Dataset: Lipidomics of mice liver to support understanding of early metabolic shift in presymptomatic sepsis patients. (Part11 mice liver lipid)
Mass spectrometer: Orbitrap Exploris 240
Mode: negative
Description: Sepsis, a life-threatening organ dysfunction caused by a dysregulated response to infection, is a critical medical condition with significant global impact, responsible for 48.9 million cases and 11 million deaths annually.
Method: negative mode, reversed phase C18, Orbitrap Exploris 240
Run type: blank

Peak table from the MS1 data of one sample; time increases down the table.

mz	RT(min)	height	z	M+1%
218.934	16.13	3.0e4	-	-
219.950	16.13	2.5e4	-	-
637.832	16.14	3.0e4	-	-
244.895	16.14	2.9e4	-	-
482.869	16.14	2.7e4	-	-
217.866	16.15	3.9e4	-	-
205.988	16.15	3.5e4	-	-
643.850	16.15	3.4e4	-	-
878.666	16.15	3.3e4	-	-
231.918	16.16	2.9e4	-	-
762.769	16.17	3.3e4	-	-
808.834	16.17	3.0e4	-	-
654.800	16.17	2.7e4	-	-
861.790	16.17	2.5e4	-	-
793.723	16.18	3.0e4	1	70
243.946	16.18	3.0e4	-	-
322.904	16.20	5.5e4	-	-
780.746	16.20	4.7e4	-	-
696.785	16.20	2.7e4	-	-
414.882	16.20	2.7e4	-	-
830.759	16.20	2.7e4	-	-
928.765	16.21	3.5e4	-	-
750.806	16.21	2.6e4	-	-
615.843	16.21	2.6e4	-	-
660.826	16.22	3.6e4	-	-
272.959	16.22	3.2e4	-	-
543.874	16.22	2.8e4	-	-
789.790	16.22	2.6e4	-	-
796.799	16.22	2.6e4	-	-
642.837	16.23	4.8e4	-	-
392.856	16.23	3.0e4	-	-
682.821	16.23	2.7e4	-	-
657.829	16.24	4.5e4	-	-
778.811	16.24	3.0e4	-	-
484.869	16.25	2.6e4	-	-
428.845	16.25	2.4e4	-	-
496.833	16.26	3.6e4	-	-
646.787	16.26	2.6e4	-	-
667.857	16.28	5.2e4	-	-
651.874	16.28	2.6e4	-	-
